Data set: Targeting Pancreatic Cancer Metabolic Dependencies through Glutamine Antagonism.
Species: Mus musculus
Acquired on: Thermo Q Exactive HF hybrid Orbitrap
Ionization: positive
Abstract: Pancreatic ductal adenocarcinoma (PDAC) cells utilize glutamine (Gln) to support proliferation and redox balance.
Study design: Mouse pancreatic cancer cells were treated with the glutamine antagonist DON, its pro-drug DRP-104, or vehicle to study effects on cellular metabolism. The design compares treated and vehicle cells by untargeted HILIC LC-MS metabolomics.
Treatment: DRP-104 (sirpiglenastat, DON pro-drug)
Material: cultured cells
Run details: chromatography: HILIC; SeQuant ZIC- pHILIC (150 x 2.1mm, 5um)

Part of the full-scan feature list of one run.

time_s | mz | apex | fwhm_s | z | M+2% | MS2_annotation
145 | 768.588 | 8.9e5 | 33 | 1 | - |
145 | 452.320 | 6.2e5 | 23 | 1 | - |
145 | 472.112 | 5.2e5 | 20 | 1 | 59 |
145 | 795.607 | 4.2e5 | 33 | - | - |
145 | 742.573 | 3.7e5 | 31 | 1 | - |
145 | 718.538 | 3.1e5 | 42 | 1 | - |
147 | 338.341 | 3.3e7 | 28 | 1 | 2 | C22H43NO [M+H]+
147 | 704.521 | 1.6e6 | 31 | 1 | - | PC 30:1, C38H74NO8P [M+H]+
147 | 312.325 | 1.5e6 | 24 | 1 | - |
147 | 336.325 | 1.5e6 | 27 | 1 | - |
147 | 436.399 | 1.3e6 | 28 | 1 | - |
147 | 808.583 | 8.2e5 | 39 | 1 | - |
147 | 746.568 | 6.5e5 | 33 | 1 | - |
147 | 324.325 | 6.4e5 | 21 | 1 | - |
147 | 756.552 | 4.7e5 | 32 | 1 | - |
147 | 675.674 | 3.9e5 | 18 | 1 | 14 |
147 | 352.320 | 3.4e5 | 29 | - | - |
147 | 334.310 | 3.3e5 | 27 | - | - |
147 | 701.557 | 3.3e5 | 27 | 1 | - |
149 | 417.356 | 2.4e6 | 27 | 1 | - |
149 | 434.383 | 2.3e6 | 27 | 1 | - |
149 | 419.372 | 1.7e6 | 26 | 1 | - |
149 | 310.310 | 9.9e5 | 32 | 1 | - |
149 | 401.340 | 6.5e5 | 27 | 1 | - |
149 | 678.505 | 4.6e5 | 36 | 1 | - |
149 | 724.526 | 3.7e5 | 42 | 1 | - |
149 | 321.314 | 3.6e5 | 26 | 1 | - |
151 | 284.294 | 2.6e6 | 30 | 1 | - |
152 | 406.352 | 3.2e5 | 32 | - | - |
154 | 376.259 | 6.6e6 | 29 | 1 | 2 |
155 | 393.285 | 9.7e6 | 29 | 1 | 2 |
155 | 391.341 | 6.8e6 | 30 | 1 | - |
155 | 408.367 | 4.0e6 | 30 | 1 | - |
157 | 363.310 | 5.1e5 | 30 | 1 | - |
161 | 413.323 | 5.6e5 | 35 | - | - |
163 | 414.201 | 1.3e6 | 22 | 1 | - |
165 | 149.023 | 1.7e7 | 19 | 1 | - |
165 | 177.054 | 6.0e6 | 16 | 1 | - |
165 | 223.096 | 1.6e6 | 16 | 1 | - |
165 | 190.050 | 1.1e6 | 18 | 1 | - |
169 | 524.370 | 8.5e5 | 46 | 1 | - | LPC 18:0, C26H54NO7P [M+H]+
170 | 331.204 | 1.2e6 | 12 | 1 | - |
170 | 335.211 | 8.0e5 | 14 | - | - |
170 | 267.159 | 5.9e5 | 17 | 1 | - |
170 | 158.154 | 5.7e5 | 12 | - | - |
170 | 508.375 | 4.4e5 | 41 | 1 | - |
170 | 523.357 | 4.1e5 | 38 | - | - |
170 | 118.065 | 3.2e5 | 32 | - | - |
172 | 496.338 | 2.2e6 | 35 | - | - | LPC 16:0, C24H50NO7P [M+H]+
172 | 228.196 | 1.8e6 | 22 | 1 | - | C13H26NO2+
172 | 272.131 | 1.3e6 | 11 | 1 | - |
172 | 276.138 | 9.6e5 | 11 | 1 | - |
172 | 309.226 | 5.0e5 | 15 | 1 | - |
173 | 207.159 | 5.4e5 | 13 | - | - |
176 | 251.185 | 8.6e5 | 12 | 1 | 9 |
177 | 522.354 | 1.6e6 | 38 | - | - | LPC 18:1, C26H52NO7P [M+H]+
177 | 482.359 | 7.5e5 | 36 | 1 | - |
177 | 497.342 | 4.7e5 | 36 | - | - |
177 | 149.060 | 3.8e5 | 12 | - | - |
177 | 95.050 | 3.3e5 | 18 | - | - |
178 | 494.323 | 3.5e5 | 30 | 1 | - |
180 | 211.133 | 6.6e5 | 13 | 1 | - |
182 | 183.101 | 3.5e6 | 11 | 1 | - |
182 | 165.091 | 5.6e5 | 16 | - | - |
182 | 216.196 | 5.6e5 | 14 | 1 | - |
182 | 218.138 | 3.3e5 | 10 | - | - |
183 | 171.149 | 8.1e5 | 14 | 1 | - |
186 | 226.180 | 2.6e6 | 11 | 1 | - | C13H24NO2+
186 | 244.190 | 9.3e5 | 10 | 1 | - |
188 | 193.143 | 4.6e5 | 10 | - | - |
192 | 384.154 | 5.9e5 | 11 | - | - |
192 | 344.227 | 3.3e5 | 13 | 1 | - |
192 | 130.064 | 3.0e5 | 12 | - | - |
195 | 156.138 | 4.7e6 | 12 | 1 | - |
195 | 283.174 | 6.9e5 | 9 | - | - |
195 | 300.201 | 6.2e5 | 9 | 1 | - |
196 | 372.155 | 8.4e7 | 8 | 1 | 2 |
196 | 229.097 | 6.8e6 | 8 | 1 | - |
196 | 144.065 | 6.3e6 | 8 | 1 | - |
196 | 243.097 | 4.8e6 | 8 | 1 | - |
196 | 130.065 | 2.6e6 | 8 | - | - |
196 | 400.160 | 2.1e6 | 8 | 1 | - |
196 | 422.142 | 1.3e6 | 8 | 1 | - |
196 | 186.076 | 5.7e5 | 8 | - | - |
196 | 116.071 | 5.6e5 | 8 | - | - |
196 | 187.086 | 5.3e5 | 8 | - | - |
196 | 98.060 | 4.1e5 | 8 | - | - |
198 | 201.102 | 5.5e6 | 8 | 1 | - | C12H13N2O+
198 | 159.091 | 4.8e6 | 8 | 1 | - |
198 | 255.097 | 4.7e6 | 8 | 1 | - | C11H15N2O5+
198 | 239.148 | 2.1e6 | 7 | 1 | - |
198 | 167.106 | 1.1e6 | 11 | 1 | - |
198 | 354.144 | 7.6e5 | 8 | 1 | - |
198 | 132.081 | 5.6e5 | 8 | - | - |
198 | 176.074 | 3.1e5 | 5 | - | - |
200 | 192.159 | 3.1e5 | 14 | - | - |
201 | 195.123 | 5.4e5 | 18 | - | - |
205 | 300.992 | 1.6e6 | 29 | 1 | 11 |
210 | 213.098 | 3.5e6 | 60 | - | - |
210 | 114.091 | 2.0e6 | 20 | 1 | - |
210 | 214.090 | 2.0e6 | 58 | - | - |
210 | 168.069 | 9.8e5 | 14 | - | - |
210 | 234.077 | 8.9e5 | 55 | 1 | 5 |
211 | 186.124 | 3.6e5 | 89 | 1 | - |
217 | 181.026 | 4.0e5 | 15 | - | - |
228 | 167.993 | 5.2e6 | 13 | 1 | 6 |
228 | 270.941 | 3.9e5 | 15 | 1 | 32 |
230 | 100.076 | 3.1e5 | 24 | - | - |
236 | 183.988 | 3.5e5 | 21 | - | - |
247 | 168.069 | 8.8e5 | 36 | - | - |
259 | 123.079 | 5.3e5 | 6 | - | - |
260 | 144.982 | 5.9e6 | 450 | - | - |
260 | 233.914 | 4.9e5 | 84 | - | - |
260 | 121.916 | 3.3e5 | 6 | - | - |
262 | 123.031 | 7.8e5 | 6 | - | - |
263 | 79.022 | 1.9e7 | 19 | 1 | 5 |
265 | 124.052 | 1.8e6 | 20 | 1 | - |
265 | 80.050 | 1.4e6 | 20 | 1 | - |
265 | 235.913 | 3.5e5 | 110 | - | - |
265 | 121.936 | 3.0e5 | 15 | - | - |
266 | 123.055 | 2.9e8 | 20 | 1 | - |
266 | 121.913 | 3.1e5 | 7 | - | - |
268 | 119.060 | 9.8e5 | 17 | - | - |
268 | 123.006 | 3.5e5 | 10 | - | - |
268 | 121.937 | 3.0e5 | 11 | - | - |
269 | 123.080 | 1.1e6 | 12 | 1 | - |
269 | 123.030 | 9.1e5 | 9 | 1 | - |
269 | 96.045 | 3.8e5 | 22 | - | - |
272 | 123.031 | 9.1e5 | 6 | 1 | - |
274 | 123.031 | 5.3e5 | 10 | 1 | - |
278 | 167.092 | 4.0e6 | 22 | 1 | - |
279 | 109.076 | 5.0e5 | 27 | - | - |
281 | 130.065 | 5.2e5 | 36 | - | - |
282 | 247.107 | 9.2e6 | 42 | 1 | - |
282 | 188.070 | 1.9e6 | 30 | 1 | - |
283 | 201.102 | 2.0e6 | 29 | 1 | - | C12H13N2O+
283 | 159.091 | 1.0e6 | 26 | - | - |
283 | 229.097 | 8.6e5 | 29 | 1 | - |
283 | 205.097 | 7.1e5 | 29 | - | - |
287 | 250.093 | 4.2e5 | 21 | 1 | - |
290 | 168.069 | 8.7e5 | 107 | 1 | 4 |
290 | 176.037 | 5.1e5 | 33 | - | - |
292 | 211.098 | 1.7e6 | 26 | - | - |
292 | 180.044 | 3.8e5 | 30 | - | - |
314 | 170.081 | 6.9e6 | 19 | 1 | - |
314 | 152.070 | 1.2e6 | 18 | 1 | - |
317 | 271.074 | 7.7e5 | 27 | 1 | 3 |
319 | 213.098 | 2.8e6 | 50 | - | - |
323 | 150.055 | 9.8e5 | 18 | 1 | - |
323 | 168.065 | 9.0e5 | 19 | 1 | - |
323 | 140.143 | 4.7e5 | 29 | - | - |
326 | 92.037 | 4.0e5 | 391 | 1 | - |
327 | 123.055 | 4.0e6 | 5 | 1 | - |
351 | 268.104 | 2.5e6 | 22 | 1 | - |
351 | 136.062 | 3.6e5 | 24 | 1 | - |
359 | 213.098 | 3.5e6 | 40 | - | - |
366 | 134.027 | 2.2e6 | 20 | 1 | - |
366 | 138.034 | 1.7e6 | 21 | - | - |
366 | 88.022 | 8.9e5 | 20 | - | - |
367 | 150.112 | 9.0e5 | 14 | 1 | - |
367 | 91.026 | 6.6e5 | 20 | - | - |
367 | 112.051 | 3.3e5 | 25 | - | - |
373 | 213.098 | 3.8e6 | 14 | - | - |
373 | 223.949 | 8.5e5 | 93 | - | - |
373 | 171.149 | 7.9e5 | 33 | - | - |
375 | 220.118 | 9.7e6 | 23 | 1 | 1 |
375 | 242.099 | 4.6e5 | 21 | - | - |
376 | 202.107 | 3.1e5 | 22 | - | - |
379 | 154.061 | 1.4e7 | 21 | 1 | - |
381 | 128.071 | 4.8e5 | 23 | 1 | - |
386 | 218.138 | 3.5e5 | 21 | 1 | - |
388 | 114.066 | 1.5e6 | 16 | 1 | - |
396 | 213.098 | 5.1e6 | 23 | - | - |
400 | 250.050 | 1.2e6 | 31 | - | - |
402 | 212.095 | 8.0e7 | 238 | 1 | 5 | C7H18NO4S+
402 | 234.077 | 1.1e7 | 28 | 1 | 2 |
402 | 113.035 | 3.9e6 | 19 | 1 | 1 |
402 | 171.113 | 3.1e6 | 270 | - | - |
402 | 123.055 | 1.3e6 | 6 | - | - |
409 | 120.081 | 3.8e7 | 18 | 1 | - |
409 | 103.055 | 2.9e6 | 17 | 1 | - |
409 | 115.087 | 6.3e5 | 13 | - | - |
409 | 144.081 | 3.5e5 | 16 | - | - |
410 | 166.086 | 4.4e7 | 18 | 1 | - |
410 | 176.113 | 3.0e7 | 18 | - | - |
410 | 129.105 | 2.2e7 | 17 | - | - |
410 | 175.110 | 1.9e6 | 17 | - | - |
410 | 111.081 | 1.6e6 | 17 | - | - |
410 | 128.101 | 1.3e6 | 14 | - | - |
410 | 118.065 | 1.1e6 | 17 | 1 | - |
410 | 124.085 | 3.4e5 | 14 | - | - |
414 | 302.124 | 1.1e6 | 13 | 1 | - |
414 | 137.074 | 4.0e5 | 11 | - | - |
417 | 312.151 | 7.5e5 | 12 | 1 | - |
417 | 114.055 | 5.4e5 | 26 | - | - |
419 | 137.046 | 1.5e8 | 21 | 1 | - |
419 | 138.043 | 2.4e6 | 18 | 1 | - |
419 | 119.035 | 3.4e5 | 18 | - | - |
422 | 159.028 | 7.0e6 | 21 | 1 | - |
422 | 295.065 | 5.6e5 | 16 | - | - |
422 | 175.002 | 4.6e5 | 19 | - | - |
422 | 110.035 | 3.6e5 | 15 | - | - |
423 | 137.016 | 5.7e5 | 15 | 1 | - |
424 | 137.075 | 5.2e5 | 12 | 1 | - |
432 | 268.140 | 3.1e5 | 11 | 1 | - |
435 | 188.128 | 3.2e5 | 17 | 1 | - |
439 | 139.098 | 3.0e6 | 18 | 1 | - |
441 | 445.163 | 6.2e5 | 37 | 1 | 9 |
444 | 133.105 | 2.4e6 | 18 | 1 | - |
444 | 87.100 | 7.1e5 | 18 | - | - |
444 | 209.092 | 7.0e5 | 18 | 1 | - |
445 | 213.098 | 5.4e6 | 38 | - | - |
445 | 138.116 | 4.8e5 | 17 | - | - |
451 | 204.123 | 2.1e6 | 15 | 1 | - |
452 | 502.156 | 4.5e5 | 34 | 1 | - |
455 | 291.069 | 5.3e6 | 32 | 1 | - |
455 | 307.043 | 1.3e6 | 32 | 1 | - |
459 | 137.075 | 3.2e5 | 9 | 1 | - |
460 | 156.077 | 2.9e6 | 17 | 1 | - |
460 | 110.035 | 3.4e5 | 21 | - | - |
462 | 269.087 | 1.2e7 | 21 | - | - |
462 | 559.149 | 1.7e6 | 21 | 1 | - | C20H24N8NaO10+
462 | 537.167 | 6.7e5 | 17 | 1 | 6 |
463 | 137.046 | 1.2e8 | 22 | - | - |
463 | 138.043 | 1.6e6 | 20 | 1 | - |
464 | 130.050 | 8.8e6 | 19 | 1 | - |
464 | 84.045 | 1.4e6 | 19 | 1 | - |
466 | 270.091 | 8.9e5 | 21 | - | - |
467 | 137.017 | 3.2e5 | 13 | - | - |
468 | 138.116 | 4.8e5 | 17 | - | - |
470 | 132.102 | 3.8e7 | 18 | 1 | - |
470 | 86.097 | 2.2e7 | 18 | 1 | - |
470 | 139.119 | 1.9e7 | 18 | 1 | - |
470 | 92.111 | 1.1e7 | 18 | - | - |
470 | 213.098 | 5.4e6 | 12 | - | - |
470 | 87.100 | 1.2e6 | 18 | 1 | - |
470 | 69.071 | 3.5e5 | 17 | - | - |
471 | 118.086 | 2.7e6 | 15 | 1 | - |
477 | 213.098 | 5.4e6 | 8 | - | - |
486 | 102.055 | 3.2e5 | 15 | - | - |
486 | 140.044 | 3.2e5 | 14 | - | - |
487 | 156.072 | 3.0e7 | 17 | 1 | 4 |
487 | 150.058 | 2.1e7 | 17 | 1 | 4 |
487 | 138.048 | 1.1e7 | 18 | - | - |
487 | 133.032 | 8.5e6 | 17 | 1 | 3 |
487 | 188.070 | 7.1e6 | 18 | 1 | - |
487 | 213.098 | 5.9e6 | 22 | 1 | - |
487 | 109.064 | 3.1e6 | 17 | - | - |
487 | 104.053 | 2.3e6 | 15 | 1 | 3 |
487 | 155.069 | 1.2e6 | 14 | - | - |
487 | 88.076 | 6.2e5 | 17 | 1 | - |
489 | 205.097 | 4.3e6 | 18 | 1 | - |
489 | 107.066 | 3.6e5 | 14 | - | - |
493 | 168.069 | 3.2e5 | 44 | - | - |
499 | 250.051 | 1.6e6 | 48 | - | - |
499 | 139.050 | 3.4e5 | 15 | - | - |
500 | 445.164 | 9.5e5 | 41 | 1 | - |
502 | 235.080 | 4.1e5 | 55 | - | - |
505 | 244.092 | 7.1e5 | 16 | 1 | - |
507 | 112.051 | 3.7e6 | 18 | 1 | - |
509 | 157.061 | 8.2e5 | 16 | 1 | - |
509 | 266.074 | 3.9e5 | 16 | - | - |
512 | 80.050 | 8.3e5 | 16 | 1 | - |
513 | 144.065 | 4.5e7 | 17 | 1 | - |
513 | 98.060 | 2.9e7 | 17 | 1 | - |
513 | 116.071 | 7.9e6 | 17 | 1 | - |
513 | 146.980 | 2.6e6 | 375 | - | - |
513 | 172.071 | 1.3e6 | 17 | 1 | - |
513 | 70.066 | 7.5e5 | 17 | 1 | - |
513 | 126.055 | 6.4e5 | 17 | 1 | - |
519 | 137.046 | 2.5e6 | 5 | - | - |
519 | 123.055 | 6.7e5 | 5 | - | - |
521 | 187.108 | 8.4e5 | 17 | 1 | - |
523 | 213.098 | 4.4e6 | 11 | - | - |
523 | 174.038 | 2.1e6 | 14 | 1 | - |
524 | 152.057 | 1.0e7 | 16 | 1 | - |
527 | 129.102 | 4.4e5 | 15 | - | - |
528 | 104.071 | 6.1e5 | 71 | - | - |
532 | 75.056 | 8.5e5 | 16 | - | - |
534 | 257.074 | 2.4e7 | 20 | 1 | 1 |
534 | 103.051 | 6.8e6 | 17 | 1 | - |
534 | 235.092 | 4.0e6 | 15 | 1 | 1 |
534 | 273.048 | 3.6e6 | 20 | 1 | 4 |
534 | 468.161 | 1.4e6 | 26 | 1 | - |
534 | 217.082 | 1.3e6 | 14 | 1 | - |
534 | 86.024 | 8.4e5 | 17 | 1 | - |
534 | 166.072 | 3.8e5 | 16 | - | - |
535 | 352.171 | 4.0e6 | 12 | 1 | 1 |
538 | 358.184 | 1.1e6 | 13 | 1 | - |
539 | 213.098 | 5.7e6 | 25 | - | - |
540 | 118.086 | 3.0e7 | 16 | 1 | - |
540 | 72.081 | 1.4e7 | 14 | 1 | - |
540 | 77.092 | 6.1e6 | 16 | - | - |
541 | 124.100 | 1.2e7 | 16 | - | - |
544 | 310.175 | 5.0e5 | 26 | - | - |
545 | 284.098 | 3.4e6 | 15 | 1 | - |
545 | 116.093 | 3.0e5 | 5 | - | - |
549 | 306.080 | 1.9e6 | 18 | - | - | C10H13N5NaO5+
549 | 116.049 | 6.5e5 | 5 | - | - |
552 | 71.069 | 8.6e5 | 8 | - | - |
552 | 198.089 | 7.6e5 | 16 | - | - |
552 | 116.048 | 6.8e5 | 4 | - | - |
552 | 327.157 | 5.3e5 | 23 | - | - |
552 | 322.054 | 4.0e5 | 18 | 1 | 13 |
552 | 130.131 | 3.9e5 | 9 | - | - |
552 | 116.026 | 3.1e5 | 14 | - | - |
553 | 116.048 | 8.8e5 | 14 | - | - |
553 | 117.068 | 7.0e5 | 13 | 1 | - |
554 | 121.081 | 1.9e6 | 14 | - | - |
554 | 130.185 | 5.8e5 | 6 | - | - |
556 | 116.071 | 2.6e8 | 17 | 1 | - |
556 | 122.084 | 7.9e7 | 17 | 1 | - |
556 | 70.066 | 2.2e7 | 17 | 1 | - |
556 | 75.076 | 5.7e6 | 17 | - | - |
556 | 130.132 | 7.8e5 | 6 | - | - |
556 | 144.065 | 5.5e5 | 6 | - | - |
556 | 98.060 | 5.0e5 | 5 | - | - |
557 | 121.087 | 3.4e5 | 11 | - | - |
557 | 78.039 | 3.1e5 | 6 | - | - |
558 | 116.094 | 1.1e6 | 8 | - | - |
558 | 121.919 | 3.7e5 | 13 | - | - |
558 | 122.109 | 3.2e5 | 5 | - | - |
560 | 130.133 | 7.2e5 | 6 | - | - |
562 | 116.048 | 4.5e5 | 9 | - | - |
562 | 130.213 | 3.5e5 | 17 | - | - |
562 | 121.920 | 3.5e5 | 10 | - | - |
563 | 130.186 | 7.1e5 | 15 | - | - |
563 | 72.081 | 4.5e5 | 11 | - | - |
563 | 130.105 | 3.2e5 | 16 | - | - |
566 | 130.132 | 1.0e6 | 13 | 1 | - |
569 | 130.159 | 2.8e8 | 34 | 1 | - |
570 | 129.837 | 3.0e5 | 7 | - | - |
572 | 130.213 | 3.2e5 | 18 | - | - |
573 | 130.132 | 1.0e6 | 9 | - | - |
574 | 182.081 | 2.1e7 | 17 | 1 | - | C9H12NO3+
574 | 123.044 | 2.8e6 | 15 | 1 | - |
574 | 119.049 | 1.4e6 | 15 | 1 | - | C8H7O+
574 | 91.055 | 8.6e5 | 15 | 1 | - |
574 | 131.156 | 7.2e5 | 30 | 1 | - |
574 | 130.068 | 5.6e5 | 13 | - | - |
574 | 156.074 | 5.3e5 | 14 | - | - |
574 | 191.105 | 5.1e5 | 15 | - | - |
574 | 95.050 | 4.3e5 | 14 | - | - |
575 | 192.108 | 1.4e7 | 17 | - | - |
575 | 136.076 | 7.8e6 | 15 | 1 | - | C8H10NO+
575 | 165.054 | 6.2e6 | 15 | 1 | - |
575 | 145.099 | 4.1e6 | 17 | - | - |
575 | 174.085 | 3.5e6 | 14 | - | - |
575 | 130.186 | 8.9e5 | 17 | - | - |
575 | 130.133 | 8.2e5 | 9 | - | - |
575 | 130.105 | 3.2e5 | 12 | - | - |
577 | 147.044 | 1.0e6 | 15 | 1 | - |
577 | 127.076 | 7.1e5 | 15 | - | - |
577 | 130.212 | 3.1e5 | 10 | - | - |
579 | 134.081 | 3.7e5 | 15 | - | - |
582 | 130.186 | 7.7e5 | 6 | - | - |
583 | 130.132 | 5.9e5 | 16 | - | - |
584 | 162.112 | 6.9e6 | 14 | 1 | - |
584 | 130.132 | 6.5e5 | 4 | - | - |
586 | 146.117 | 3.0e6 | 13 | 1 | - |
586 | 445.163 | 7.8e5 | 54 | 1 | - |
586 | 130.186 | 5.1e5 | 6 | - | - |
586 | 130.133 | 3.0e5 | 9 | - | - |
588 | 250.051 | 1.8e6 | 59 | - | - |
594 | 173.092 | 2.0e6 | 11 | 1 | - |
594 | 282.119 | 4.2e5 | 22 | - | - |
599 | 234.077 | 1.2e7 | 59 | 1 | 3 |
599 | 385.128 | 1.2e6 | 14 | - | - | S-adenosylhomocysteine, C14H20N6O5S [M+H]+
599 | 104.071 | 6.2e5 | 55 | - | - |
601 | 203.052 | 1.7e6 | 18 | 1 | - |
609 | 166.053 | 1.1e7 | 13 | 1 | 3 |
609 | 188.035 | 2.5e6 | 13 | 1 | 3 |
609 | 149.027 | 1.4e6 | 12 | 1 | 2 |
610 | 203.103 | 3.1e5 | 14 | 1 | - |
614 | 406.131 | 7.4e5 | 14 | 1 | - |
617 | 147.022 | 3.5e5 | 13 | 1 | - |
623 | 205.068 | 1.4e7 | 15 | 1 | 1 |
630 | 185.165 | 3.1e5 | 28 | 1 | - |
631 | 183.086 | 1.0e6 | 12 | 1 | - |
633 | 213.098 | 5.7e6 | 42 | 1 | 4 |
633 | 214.090 | 3.5e6 | 82 | 1 | 1 |
637 | 274.091 | 3.6e5 | 14 | 1 | - |
637 | 310.112 | 3.5e5 | 13 | 1 | - |
648 | 97.029 | 1.3e6 | 10 | 1 | - |
648 | 711.067 | 5.7e5 | 12 | 1 | 110 |
648 | 338.049 | 5.1e5 | 14 | - | - |
648 | 340.046 | 4.3e5 | 14 | - | - |
648 | 444.055 | 3.8e5 | 12 | - | - |
648 | 717.058 | 3.4e5 | 10 | - | - |
649 | 125.000 | 2.0e6 | 7 | - | - |
649 | 715.061 | 5.6e5 | 12 | - | - |
649 | 440.060 | 4.0e5 | 16 | 1 | 57 |
649 | 446.052 | 3.9e5 | 13 | - | - |
649 | 283.110 | 3.7e5 | 18 | - | - |
649 | 709.070 | 3.0e5 | 12 | - | - |
651 | 258.183 | 1.1e6 | 10 | - | - |
651 | 257.130 | 5.0e5 | 10 | - | - |
651 | 121.940 | 3.9e5 | 9 | - | - |
653 | 258.034 | 2.0e6 | 13 | 1 | - |
653 | 284.106 | 1.5e6 | 15 | - | - |
